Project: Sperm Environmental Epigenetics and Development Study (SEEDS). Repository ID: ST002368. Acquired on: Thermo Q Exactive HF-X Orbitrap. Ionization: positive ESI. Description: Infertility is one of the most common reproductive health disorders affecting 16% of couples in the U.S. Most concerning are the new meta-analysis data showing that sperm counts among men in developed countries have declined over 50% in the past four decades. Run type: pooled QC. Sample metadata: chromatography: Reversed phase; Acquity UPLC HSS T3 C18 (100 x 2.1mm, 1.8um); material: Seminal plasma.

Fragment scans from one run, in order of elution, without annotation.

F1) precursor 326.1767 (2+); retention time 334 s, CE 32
mzs = { 110.0715,84.0445,187.1080,70.0653,524.2839,326.1773,338.1826,251.1509,56.0498,74.0600 };
intensities = { 100,57,54,42,17,17,17,12,9,7 };

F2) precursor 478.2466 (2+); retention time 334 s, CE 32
mzs = { 72.0809,186.1236,435.2210,187.1069,88.0394,643.3050,168.1134,742.3743,724.3660,169.0968 };
intensities = { 100,64,60,45,35,31,31,29,24,24 };

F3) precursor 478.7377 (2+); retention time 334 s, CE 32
mzs = { 72.0809,435.2214,186.1240,187.1073,88.0394,643.3096,661.3185,478.7436,110.0715,168.1134 };
intensities = { 100,56,51,47,42,30,29,28,26,26 };

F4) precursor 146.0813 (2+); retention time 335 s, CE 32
mzs = { 118.0649,100.1122,146.0804,128.0707,72.0808,87.0440,148.2131,84.0437,84.9591,86.5384 };
intensities = { 100,38,30,22,19,17,13,12,12,11 };

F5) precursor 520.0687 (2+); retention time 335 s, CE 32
mzs = { 110.0715,86.0965,72.0809,84.0445,185.1650,209.1395,129.1023,477.2147,84.0809,102.0550 };
intensities = { 100,49,46,22,21,18,16,15,13,12 };

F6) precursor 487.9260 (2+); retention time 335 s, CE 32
mzs = { 186.1238,760.3804,72.0809,661.3110,214.1193,532.2697,169.0971,141.1023,127.0874,761.3784 };
intensities = { 100,51,45,26,24,22,20,18,16,16 };

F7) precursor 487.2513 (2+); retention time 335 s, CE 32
mzs = { 186.1240,760.3862,72.0809,214.1188,661.3164,532.2708,761.3802,169.0967,127.0872,141.1022 };
intensities = { 100,54,36,30,25,18,16,16,14,14 };

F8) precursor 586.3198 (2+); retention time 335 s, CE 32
mzs = { 586.3212,129.1023,84.0809,110.0713,186.1254,84.0444,147.0766,583.3100,240.1355,234.1100 };
intensities = { 100,72,26,16,14,11,11,11,11,10 };

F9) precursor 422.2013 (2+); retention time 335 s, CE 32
mzs = { 110.0714,70.0653,186.1237,173.1279,87.0553,120.0812,86.0966,631.3408,84.0445,129.1031 };
intensities = { 100,88,45,39,33,29,28,27,25,24 };

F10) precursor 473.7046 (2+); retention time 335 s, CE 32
mzs = { 110.0715,473.7074,209.1414,237.1362,86.0962,84.0441,70.0651,84.0805,253.0918,129.1032 };
intensities = { 100,38,20,13,11,10,10,9,8,8 };

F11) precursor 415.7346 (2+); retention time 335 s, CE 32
mzs = { 86.0965,360.2242,72.0808,261.1553,129.1023,84.0445,459.2934,147.1131,102.0553,354.1663 };
intensities = { 100,79,68,58,53,41,36,27,25,24 };

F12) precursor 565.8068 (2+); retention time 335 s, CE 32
mzs = { 129.1024,543.8116,521.7993,544.3128,84.0809,522.2993,186.1241,490.2619,147.0766,234.1082 };
intensities = { 100,78,61,35,33,24,23,17,16,16 };

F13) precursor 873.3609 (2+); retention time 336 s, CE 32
mzs = { 873.3675,1085.4547,256.1447,1086.4280,867.7600,611.7609,820.8423,400.1395,865.3292,864.8902 };
intensities = { 100,9,3,3,3,3,3,3,3,3 };

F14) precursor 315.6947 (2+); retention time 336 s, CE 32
mzs = { 129.1023,86.0965,306.6896,197.1281,196.1448,84.0808,240.1341,84.0445,307.1890,129.0683 };
intensities = { 100,96,72,62,46,39,37,31,24,21 };

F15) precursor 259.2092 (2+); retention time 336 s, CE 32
mzs = { 250.6961,85.0284,112.1124,200.0994,86.0320,251.1970,84.0808,389.2783,58.0655,213.1609 };
intensities = { 100,73,38,32,30,28,28,24,24,14 };

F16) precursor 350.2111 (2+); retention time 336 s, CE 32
mzs = { 173.1300,110.0714,84.0439,130.0490,136.0744,302.7605,83.1890,72.0807,326.5741,258.2665 };
intensities = { 100,63,61,54,53,50,46,43,42,41 };

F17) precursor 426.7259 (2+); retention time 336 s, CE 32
mzs = { 426.7289,417.7196,86.0965,129.1027,110.0717,72.0805,102.0554,84.0438,84.0809,259.0897 };
intensities = { 100,46,42,29,28,28,27,23,20,20 };

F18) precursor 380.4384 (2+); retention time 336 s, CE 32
mzs = { 249.0983,221.1034,110.0714,176.0819,267.1089,204.0769,166.0614,362.1821,250.1005,269.1603 };
intensities = { 100,83,33,25,9,8,6,4,4,4 };

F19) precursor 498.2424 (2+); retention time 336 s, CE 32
mzs = { 72.0809,86.0965,84.0445,185.1649,110.0715,102.0551,129.1023,130.0501,84.0809,101.0710 };
intensities = { 100,90,49,39,37,31,30,23,23,22 };

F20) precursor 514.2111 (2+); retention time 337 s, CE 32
mzs = { 110.0713,385.2185,183.1128,401.1755,72.0807,86.0964,287.1333,112.0869,115.0864,158.0926 };
intensities = { 100,63,41,30,27,27,25,24,22,22 };

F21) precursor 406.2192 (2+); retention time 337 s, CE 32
mzs = { 110.0714,201.1233,279.1345,86.0965,72.0809,532.2713,403.2294,251.1393,583.3260,341.1852 };
intensities = { 100,69,55,48,42,34,28,25,22,17 };

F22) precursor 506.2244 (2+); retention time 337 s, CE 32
mzs = { 110.0715,86.0965,72.0808,84.0446,129.1020,201.1230,84.0809,347.1651,70.0654,644.2814 };
intensities = { 100,77,72,59,49,45,39,37,34,26 };

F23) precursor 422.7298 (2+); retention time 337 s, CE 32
mzs = { 186.1239,72.0809,631.3419,214.1187,403.2303,532.2734,141.1024,169.0973,127.0867,88.0394 };
intensities = { 100,54,51,27,24,20,19,18,15,14 };

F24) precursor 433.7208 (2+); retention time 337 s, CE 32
mzs = { 433.7207,369.1996,186.1237,214.1183,369.7005,72.0809,844.4499,403.2307,425.2093,715.4100 };
intensities = { 100,20,12,6,6,6,4,3,3,3 };

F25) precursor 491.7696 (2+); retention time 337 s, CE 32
mzs = { 201.1234,491.7692,110.0714,86.0964,129.1024,266.1611,229.1176,88.0394,432.2416,319.1973 };
intensities = { 100,78,56,33,20,18,16,12,12,12 };

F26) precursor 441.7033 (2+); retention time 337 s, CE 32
mzs = { 441.7032,347.1656,377.1817,368.1766,347.6635,338.6528,368.6741,377.6826,72.0809,186.1238 };
intensities = { 100,71,70,41,28,19,19,18,11,11 };

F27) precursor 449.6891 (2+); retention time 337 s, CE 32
mzs = { 449.6896,397.6831,72.0809,385.1676,186.1241,376.1643,405.6576,440.6821,398.1880,441.1801 };
intensities = { 100,42,39,30,24,23,19,18,17,15 };

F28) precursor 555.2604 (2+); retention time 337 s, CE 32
mzs = { 136.0758,129.1023,555.2552,110.0716,221.0927,84.0809,84.0444,240.1342,102.0551,86.0964 };
intensities = { 100,29,23,19,18,15,14,12,10,8 };

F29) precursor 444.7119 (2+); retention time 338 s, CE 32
mzs = { 444.7115,380.1900,371.1829,434.7091,436.2056,435.6970,677.3561,87.0554,380.6899,72.0808 };
intensities = { 100,35,13,12,11,10,10,8,8,8 };

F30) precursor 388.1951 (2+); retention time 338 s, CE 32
mzs = { 129.1025,84.0810,86.0964,110.0715,358.1387,175.0708,490.2880,142.0860,302.8058,260.1953 };
intensities = { 100,60,59,39,38,34,23,23,21,20 };

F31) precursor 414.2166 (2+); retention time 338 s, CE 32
mzs = { 72.0808,370.7007,88.0394,187.1075,532.2708,403.2301,168.1133,514.2629,371.2013,186.1237 };
intensities = { 100,70,60,48,33,28,22,22,17,17 };

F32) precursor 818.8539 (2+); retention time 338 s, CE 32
mzs = { 818.8431,147.0765,129.1024,130.0491,187.0712,633.2781,661.2775,557.2500,256.1443,976.4395 };
intensities = { 100,8,8,6,6,5,5,5,5,4 };

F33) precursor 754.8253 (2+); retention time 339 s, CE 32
mzs = { 754.8278,110.0714,129.1024,163.0714,256.1442,673.7941,661.2739,848.3756,633.2788,1032.4237 };
intensities = { 100,32,21,7,6,6,5,5,5,5 };

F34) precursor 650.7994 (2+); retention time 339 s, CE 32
mzs = { 650.8007,201.1235,110.0714,536.7437,479.2310,421.7168,593.2869,641.7956,253.0926,590.3434 };
intensities = { 100,36,29,17,12,11,11,11,9,9 };

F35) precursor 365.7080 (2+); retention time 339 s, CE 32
mzs = { 72.0809,70.0653,171.1494,532.2697,501.2053,403.2326,229.1592,199.1436,88.0395,387.1650 };
intensities = { 100,96,59,42,34,21,16,14,14,10 };

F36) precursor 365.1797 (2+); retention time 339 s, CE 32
mzs = { 70.0652,72.0810,501.2076,171.1494,532.2715,229.1574,387.1607,199.1439,88.0391,403.2282 };
intensities = { 100,57,37,37,32,16,15,14,14,13 };

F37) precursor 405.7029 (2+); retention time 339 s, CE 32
mzs = { 405.7038,279.1336,532.2741,72.0808,403.2309,251.1398,110.0715,341.1860,261.1211,152.0719 };
intensities = { 100,56,37,30,24,24,21,18,17,17 };

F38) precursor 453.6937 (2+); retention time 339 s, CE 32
mzs = { 87.0553,201.1241,110.0710,72.0808,435.6858,86.0965,426.6717,453.6893,436.1835,70.0655 };
intensities = { 100,96,93,92,80,70,62,51,50,44 };

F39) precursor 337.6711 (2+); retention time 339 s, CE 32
mzs = { 192.0344,133.0606,86.0964,72.0811,322.9202,328.0723,266.0706,218.8673,84.0456,87.0551 };
intensities = { 100,80,43,41,29,28,28,27,26,25 };

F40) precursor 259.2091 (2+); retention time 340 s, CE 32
mzs = { 250.6963,259.2100,112.1122,84.0808,251.1971,389.2787,58.0654,213.1630,98.0964,85.0284 };
intensities = { 100,83,33,22,22,22,21,12,10,9 };

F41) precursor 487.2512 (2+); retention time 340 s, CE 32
mzs = { 186.1239,760.3828,72.0809,214.1191,661.3142,532.2714,141.1027,169.0976,127.0872,84.0445 };
intensities = { 100,60,46,40,23,20,19,19,14,13 };

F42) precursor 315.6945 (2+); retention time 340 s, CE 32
mzs = { 116.0709,301.0619,173.1290,201.1240,72.0809,86.0966,84.0807,283.0496,129.1040,403.2250 };
intensities = { 100,56,45,34,32,16,14,14,13,12 };

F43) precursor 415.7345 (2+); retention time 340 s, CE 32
mzs = { 129.1026,72.0809,110.0715,84.0808,239.1506,86.0960,313.1484,88.0391,84.0442,240.1337 };
intensities = { 100,99,52,47,32,29,27,26,26,25 };

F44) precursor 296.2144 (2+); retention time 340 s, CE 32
mzs = { 296.2143,434.3108,158.1180,299.0614,116.0707,98.0965,72.0810,238.1720,435.3169,250.1065 };
intensities = { 100,29,22,17,16,9,7,6,5,5 };

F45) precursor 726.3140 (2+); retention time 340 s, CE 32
mzs = { 726.3165,110.0715,129.1024,673.7911,187.0712,256.1449,1032.4194,674.2983,661.2761,961.3820 };
intensities = { 100,27,26,9,7,6,6,5,5,5 };

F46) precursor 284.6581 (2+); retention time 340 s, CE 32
mzs = { 86.0965,156.0770,188.0682,110.0717,455.2249,91.0545,138.0529,269.1602,259.0746,456.2249 };
intensities = { 100,71,44,29,29,11,10,8,7,6 };

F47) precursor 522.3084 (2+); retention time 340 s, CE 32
mzs = { 129.1023,84.0444,110.0716,239.1506,84.0809,86.0965,522.3029,256.1774,101.0711,369.2609 };
intensities = { 100,85,69,64,60,59,56,46,44,43 };

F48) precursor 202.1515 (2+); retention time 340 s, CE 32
mzs = { 174.0523,189.0011,160.0143,72.0808,302.8040,84.9597,144.1100,174.0904,91.0543,158.1061 };
intensities = { 100,90,75,56,53,50,45,42,40,39 };

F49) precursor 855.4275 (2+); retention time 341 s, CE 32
mzs = { 691.8194,692.3228,197.1290,846.9168,129.1025,1382.6448,215.1400,187.1439,847.4119,683.2952 };
intensities = { 100,50,37,37,31,31,29,28,25,23 };

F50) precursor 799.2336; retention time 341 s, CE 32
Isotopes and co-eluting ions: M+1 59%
mzs = { 799.2335,110.0716,84.0445,86.0966,129.1027,84.0809,216.8757 };
intensities = { 100,14,7,7,6,5,4 };

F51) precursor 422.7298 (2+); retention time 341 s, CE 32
mzs = { 186.1236,72.0809,120.0807,631.3417,171.1497,110.0718,532.2740,231.1134,403.2308,647.2977 };
intensities = { 100,81,58,43,32,32,28,25,24,19 };

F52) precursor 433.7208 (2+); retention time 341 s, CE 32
mzs = { 201.1237,536.7448,70.0652,110.0714,241.1297,86.0964,416.1782,304.1602,112.0865,287.1340 };
intensities = { 100,70,58,53,43,38,32,32,32,22 };

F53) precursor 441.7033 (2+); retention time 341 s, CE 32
mzs = { 110.0717,84.0809,433.2010,72.0807,86.0962,70.0652,306.1453,129.1016,84.0444,239.1497 };
intensities = { 100,63,55,53,51,43,26,22,21,21 };

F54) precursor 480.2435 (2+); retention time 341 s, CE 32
mzs = { 186.1239,72.0809,532.2731,214.1186,746.3691,169.0973,141.1023,647.2997,127.0867,88.0394 };
intensities = { 100,49,36,31,29,20,20,16,16,12 };

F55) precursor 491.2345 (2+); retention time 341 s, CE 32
mzs = { 491.2346,186.1238,426.7128,72.0809,532.2727,450.1970,214.1185,427.2143,482.7220,239.1505 };
intensities = { 100,12,12,7,7,5,5,4,4,3 };

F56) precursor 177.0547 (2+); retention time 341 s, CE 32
mzs = { 84.9598,145.0289,177.0551,132.9949,100.9583,130.9796,91.0545,117.0337,102.9702,114.9842 };
intensities = { 100,39,22,16,15,14,11,8,8,7 };

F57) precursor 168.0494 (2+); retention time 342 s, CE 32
mzs = { 102.9478,90.9480,108.9594,106.9438,91.0544,89.9401,104.9637,72.9372,71.9294,75.9356 };
intensities = { 100,98,95,69,65,49,49,49,41,34 };

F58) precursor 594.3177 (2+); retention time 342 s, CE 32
mzs = { 231.0984,203.1031,129.1024,360.1415,86.0967,110.0714,616.3450,84.0447,147.0760,84.0807 };
intensities = { 100,97,77,67,62,52,41,38,35,35 };

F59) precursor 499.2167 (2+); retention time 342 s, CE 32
mzs = { 499.2172,340.1581,361.1691,434.6955,490.7067,331.6454,186.1240,340.6584,490.2123,361.6683 };
intensities = { 100,43,39,22,15,14,14,12,12,12 };

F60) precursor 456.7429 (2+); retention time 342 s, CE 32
mzs = { 201.1235,110.0714,456.7433,86.0965,229.1189,684.3676,266.1610,129.1024,248.1583,183.1131 };
intensities = { 100,59,42,35,17,15,14,14,11,9 };

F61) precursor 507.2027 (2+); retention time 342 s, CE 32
mzs = { 186.1239,507.2029,72.0808,455.1965,433.6761,369.1553,433.2028,214.1188,455.6976,498.1958 };
intensities = { 100,98,81,77,45,43,42,40,34,28 };

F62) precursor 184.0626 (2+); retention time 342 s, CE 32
mzs = { 91.0544,152.0364,161.0419,203.0338,138.0376,166.0517,142.0189,106.9638,147.5367,166.0881 };
intensities = { 100,54,52,33,21,20,20,16,15,15 };

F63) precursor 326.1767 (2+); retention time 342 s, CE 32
mzs = { 110.0719,84.0445,70.0654,183.1505,72.0808,187.1099,211.1445,152.0724,116.0709,411.6022 };
intensities = { 100,77,70,50,42,38,37,26,24,22 };

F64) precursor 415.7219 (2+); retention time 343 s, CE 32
mzs = { 186.1239,72.0809,403.2302,617.3266,214.1185,141.1024,169.0972,274.1873,127.0868,518.2573 };
intensities = { 100,60,49,28,24,21,20,18,16,15 };

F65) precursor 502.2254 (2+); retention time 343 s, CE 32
mzs = { 502.2250,484.1908,437.7031,493.2108,72.0808,475.1885,493.7140,484.6936,428.6951,87.0556 };
intensities = { 100,18,15,13,11,9,8,8,7,7 };

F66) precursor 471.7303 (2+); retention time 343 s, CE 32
mzs = { 72.0808,187.1073,428.2142,88.0394,532.2716,186.1239,168.1131,647.2995,471.7327,169.0967 };
intensities = { 100,59,49,40,32,29,22,21,20,19 };

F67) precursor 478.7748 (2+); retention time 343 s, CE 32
mzs = { 478.7745,129.1024,84.0809,204.1345,275.1713,130.0863,147.1130,240.1349,102.0552,374.2401 };
intensities = { 100,47,32,15,13,11,10,7,6,5 };

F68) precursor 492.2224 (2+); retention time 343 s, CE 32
mzs = { 427.2149,186.1241,72.0810,483.2197,533.2743,214.1181,532.2751,450.2027,141.1013,418.6976 };
intensities = { 100,97,67,46,44,34,31,25,24,23 };

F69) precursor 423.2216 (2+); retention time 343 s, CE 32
mzs = { 72.0809,171.1492,647.3005,532.2737,199.1441,70.0652,187.1059,186.1239,648.2990,239.1500 };
intensities = { 100,65,39,24,20,14,10,10,9,6 };

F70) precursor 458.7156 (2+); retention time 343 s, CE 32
mzs = { 201.1236,110.0719,86.0966,202.1256,70.0653,129.1018,72.0811,84.0813,84.0443,203.1281 };
intensities = { 100,98,65,47,33,26,22,22,21,21 };

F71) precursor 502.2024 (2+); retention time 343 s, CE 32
mzs = { 72.0809,86.0966,84.0445,484.1909,110.0713,185.1647,437.7038,493.2111,102.0552,87.0556 };
intensities = { 100,67,43,41,39,34,31,30,23,22 };

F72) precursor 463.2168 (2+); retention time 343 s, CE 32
mzs = { 463.2163,72.0809,251.1396,279.1339,647.3011,532.2737,152.0705,84.0445,197.0926,70.0651 };
intensities = { 100,29,22,22,17,15,13,10,9,9 };

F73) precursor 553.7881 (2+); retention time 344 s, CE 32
mzs = { 553.7915,110.0713,84.0444,86.0964,488.2418,101.0711,129.1021,488.7414,545.2761,201.1253 };
intensities = { 100,74,66,56,48,37,28,27,24,24 };

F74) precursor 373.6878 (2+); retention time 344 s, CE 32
mzs = { 72.0809,532.2726,187.1078,647.2952,110.0710,215.1024,169.0966,148.0602,55.0544,70.0651 };
intensities = { 100,27,21,20,16,13,11,10,7,7 };

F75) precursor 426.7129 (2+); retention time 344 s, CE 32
mzs = { 426.7129,362.1910,403.2296,186.1235,274.1881,72.0810,450.1970,214.1187,362.6936,378.2119 };
intensities = { 100,17,11,10,8,7,6,4,4,3 };

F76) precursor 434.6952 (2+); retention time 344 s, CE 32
mzs = { 434.6958,370.1739,340.1585,70.0652,361.1696,142.0476,290.0850,340.6557,361.6688,72.0811 };
intensities = { 100,66,46,38,38,23,21,20,14,13 };

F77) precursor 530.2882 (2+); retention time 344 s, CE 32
mzs = { 231.0977,203.1027,129.1025,84.0445,86.0965,360.1403,243.1415,488.2839,110.0712,140.0707 };
intensities = { 100,99,71,62,45,43,37,33,32,31 };

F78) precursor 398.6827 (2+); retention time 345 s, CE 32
mzs = { 72.0808,334.1752,251.1386,403.2309,152.0705,274.1878,279.1327,518.2594,197.0929,84.0445 };
intensities = { 100,89,70,67,59,44,43,43,41,37 };

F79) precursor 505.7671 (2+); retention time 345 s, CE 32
mzs = { 86.0965,110.0714,129.1022,70.0653,84.0446,84.0808,197.1296,570.9539,201.1243,72.0811 };
intensities = { 100,60,54,49,43,32,30,27,23,20 };

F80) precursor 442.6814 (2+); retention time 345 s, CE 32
mzs = { 442.6811,390.6755,72.0809,186.1245,391.1812,369.1547,378.1586,304.1620,398.6489,70.0653 };
intensities = { 100,81,73,57,34,32,31,30,26,25 };

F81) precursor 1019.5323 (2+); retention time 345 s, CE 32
mzs = { 1019.5231,855.9197,856.4172,967.0026,197.1292,215.1390,187.1443,967.5045,1011.0173,803.4053 };
intensities = { 100,10,6,5,5,5,5,5,4,3 };

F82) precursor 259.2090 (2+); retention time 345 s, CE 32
mzs = { 250.6960,112.1122,85.0287,58.0653,251.1978,389.2787,84.0805,86.0314,218.8684,200.0987 };
intensities = { 100,39,31,24,24,23,22,16,11,11 };

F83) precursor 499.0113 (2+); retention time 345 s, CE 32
mzs = { 72.0809,86.0966,110.0714,84.0445,185.1651,129.1029,566.2891,130.0495,84.0809,101.0714 };
intensities = { 100,69,60,45,30,23,21,20,20,17 };

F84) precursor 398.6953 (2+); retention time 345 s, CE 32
mzs = { 398.6962,72.0809,334.1742,403.2302,251.1388,110.0717,279.1331,152.0708,84.0447,518.2539 };
intensities = { 100,31,21,20,20,20,15,14,14,11 };

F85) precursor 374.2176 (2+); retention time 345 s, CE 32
mzs = { 72.0809,110.0715,374.2165,556.1577,130.9548,57.9625,356.1903,703.8583,60.2439,85.4693 };
intensities = { 100,63,62,33,28,27,27,27,26,23 };

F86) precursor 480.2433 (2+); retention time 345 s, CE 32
mzs = { 186.1240,532.2728,72.0807,746.3618,214.1186,169.0981,127.0870,141.1028,647.3080,239.1532 };
intensities = { 100,46,44,41,34,25,21,18,18,17 };

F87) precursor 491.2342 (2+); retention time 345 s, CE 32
mzs = { 491.2325,86.0966,136.0759,72.0810,110.0717,580.7989,129.1028,84.0810,119.0814,630.3040 };
intensities = { 100,76,60,43,34,26,25,25,24,22 };

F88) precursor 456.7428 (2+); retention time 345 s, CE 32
mzs = { 86.0965,84.0445,201.1234,110.0715,72.0808,129.1021,84.0810,101.0709,70.0655,456.7413 };
intensities = { 100,95,73,65,34,31,25,21,19,17 };

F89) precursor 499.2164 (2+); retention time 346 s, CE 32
mzs = { 72.0809,86.0965,84.0445,110.0715,185.1647,129.1024,130.0499,84.0808,102.0550,147.0766 };
intensities = { 100,68,39,39,31,19,17,17,17,16 };

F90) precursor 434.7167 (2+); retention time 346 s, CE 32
mzs = { 70.0653,229.1537,201.1239,370.1789,110.0716,86.0966,113.0711,340.1591,361.1599,640.2764 };
intensities = { 100,36,34,33,28,23,21,19,18,17 };

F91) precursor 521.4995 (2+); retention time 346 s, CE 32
mzs = { 86.0966,84.0445,110.0717,129.1023,239.1505,84.0810,101.0714,369.2642,256.1773,102.0552 };
intensities = { 100,77,71,57,46,41,36,35,32,20 };

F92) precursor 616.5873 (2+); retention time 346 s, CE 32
mzs = { 403.2303,274.1887,110.0714,239.1498,86.0962,287.1341,129.1020,488.2833,187.1078,215.1018 };
intensities = { 100,25,19,16,13,12,9,7,6,6 };

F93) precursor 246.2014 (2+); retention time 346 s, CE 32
mzs = { 183.9125,237.6880,85.0284,217.9541,213.9600,187.6437,187.0968,112.1118,363.2644,200.1074 };
intensities = { 100,93,85,50,42,30,30,28,27,27 };

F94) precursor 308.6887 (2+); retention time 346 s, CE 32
mzs = { 110.0711,308.6889,299.6833,218.8672,479.3157,434.2892,262.8929,72.0803,86.0970,285.6916 };
intensities = { 100,99,29,20,20,18,15,13,11,11 };

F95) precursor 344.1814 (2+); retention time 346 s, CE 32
mzs = { 120.0656,197.1288,86.0966,102.0552,74.0600,326.1683,84.0445,129.0663,129.1022,154.0510 };
intensities = { 100,49,23,19,17,16,13,12,6,5 };

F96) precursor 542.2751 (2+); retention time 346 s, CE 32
mzs = { 110.0716,86.0965,84.0445,646.6757,129.1020,203.1037,542.2747,130.0499,84.0807,147.0764 };
intensities = { 100,100,70,69,56,54,51,46,46,46 };

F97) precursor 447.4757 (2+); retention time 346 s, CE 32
mzs = { 110.0719,86.0966,74.0602,84.0813,161.0933,84.0447,129.1031,72.0810,468.7530,70.0649 };
intensities = { 100,44,36,34,33,31,28,23,23,22 };

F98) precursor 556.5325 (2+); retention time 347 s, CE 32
mzs = { 110.0716,86.0964,534.7932,84.0445,129.1022,84.0808,136.0766,185.1653,102.0558,535.2968 };
intensities = { 100,59,55,46,41,37,19,18,18,17 };

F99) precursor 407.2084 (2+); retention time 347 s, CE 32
mzs = { 110.0706,84.0805,86.0959,84.0443,72.0811,247.1527,390.0706,88.2451,120.7635 };
intensities = { 100,91,91,45,42,34,27,21,21 };

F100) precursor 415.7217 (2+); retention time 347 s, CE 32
mzs = { 186.1237,403.2295,72.0808,617.3213,169.0952,214.1203,274.1842,88.0399,141.1033,518.2546 };
intensities = { 100,44,37,32,19,19,16,14,14,11 };

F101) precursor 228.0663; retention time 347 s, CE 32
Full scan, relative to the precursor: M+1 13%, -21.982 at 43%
mzs = { 228.0673,183.9121,203.9378,168.9251,185.9284,201.9239,186.9358,213.9221,167.9168,55.9347 };
intensities = { 100,33,23,21,17,12,11,10,5,5 };

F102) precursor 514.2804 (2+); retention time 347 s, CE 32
mzs = { 110.0715,72.0809,86.0965,84.0445,136.0760,129.1022,129.0667,101.0712,201.1243,84.0808 };
intensities = { 100,78,78,72,60,28,25,24,24,22 };

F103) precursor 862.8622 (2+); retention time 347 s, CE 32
mzs = { 862.8497,129.1025,661.2724,962.3691,633.2780,763.3597,256.1445,217.0815,1033.4099,847.3336 };
intensities = { 100,9,6,6,5,5,5,4,4,4 };

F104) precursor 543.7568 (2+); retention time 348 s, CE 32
mzs = { 86.0965,84.0445,84.0808,185.1647,129.1024,538.7744,133.0608,102.0550,101.0711,110.0714 };
intensities = { 100,52,50,49,46,35,29,25,24,21 };

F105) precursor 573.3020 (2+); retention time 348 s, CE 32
mzs = { 573.3042,86.0965,185.1651,129.1027,84.0445,84.0810,110.0715,101.0711,102.0550,213.1579 };
intensities = { 100,87,67,52,50,33,28,24,23,22 };

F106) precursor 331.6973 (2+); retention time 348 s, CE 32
mzs = { 322.6919,313.6858,331.6974,323.1940,175.1200,312.1782,70.0655,110.0716,314.1852,156.0768 };
intensities = { 100,68,58,35,30,25,20,18,17,15 };

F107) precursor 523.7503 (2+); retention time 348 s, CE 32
mzs = { 86.0964,110.0716,84.0444,84.0806,129.1023,185.1665,130.0508,102.0556,101.0713,136.0757 };
intensities = { 100,76,62,45,41,34,22,20,17,14 };

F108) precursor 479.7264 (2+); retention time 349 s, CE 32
mzs = { 186.1238,72.0809,746.3695,532.2738,129.1024,84.0809,84.0445,86.0968,214.1191,169.0965 };
intensities = { 100,73,51,47,44,34,33,31,29,23 };

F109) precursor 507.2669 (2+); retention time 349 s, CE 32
mzs = { 201.1235,507.2670,110.0715,86.0965,129.1027,229.1188,266.1638,84.0809,344.1422,785.4253 };
intensities = { 100,72,67,45,25,18,14,13,12,11 };

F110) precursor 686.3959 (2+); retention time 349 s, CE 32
mzs = { 686.3958,129.1023,147.0763,110.0716,240.1347,130.0498,565.3392,888.4733,789.4115,484.3142 };
intensities = { 100,61,15,12,10,9,9,8,8,8 };

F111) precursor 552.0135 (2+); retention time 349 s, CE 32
mzs = { 129.1023,86.0965,110.0716,120.0810,84.0809,84.0445,136.0757,185.1651,101.0710,420.2400 };
intensities = { 100,73,72,69,66,49,35,26,24,21 };

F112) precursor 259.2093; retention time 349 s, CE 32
mzs = { 259.2099,218.8697,202.9122,164.8999,112.1125,127.0501,58.0654,216.2200,183.9131,84.0808 };
intensities = { 100,84,61,56,51,50,44,41,40,39 };

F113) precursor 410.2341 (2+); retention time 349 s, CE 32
mzs = { 410.2350,84.0808,129.1024,460.2820,110.0713,136.0757,130.0863,147.1129,442.2671,195.0846 };
intensities = { 100,47,27,16,14,13,9,8,7,6 };

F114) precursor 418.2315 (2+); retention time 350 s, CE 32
mzs = { 110.0709,418.2332,128.0711,84.0810,84.0442,590.5768 };
intensities = { 100,88,57,52,49,44 };

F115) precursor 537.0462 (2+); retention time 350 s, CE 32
mzs = { 110.0715,86.0965,147.0766,130.0500,468.7494,161.0923,84.0446,129.1024,84.0809,189.0870 };
intensities = { 100,98,67,63,55,44,41,40,31,28 };

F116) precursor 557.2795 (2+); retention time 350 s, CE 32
mzs = { 534.7936,535.2974,129.1023,86.0965,110.0713,142.0865,84.0809,84.0448,535.7984,185.1669 };
intensities = { 100,58,51,50,47,46,33,28,16,15 };

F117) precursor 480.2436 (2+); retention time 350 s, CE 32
mzs = { 186.1239,72.0809,532.2704,84.0808,746.3665,129.1023,214.1188,457.7701,647.2999,141.1027 };
intensities = { 100,57,42,41,31,28,28,25,20,19 };

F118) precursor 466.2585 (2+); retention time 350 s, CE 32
mzs = { 203.1029,231.0979,701.4197,129.1025,261.1561,74.0602,140.0707,72.0810,360.2254,243.1354 };
intensities = { 100,69,42,39,38,34,33,27,25,21 };
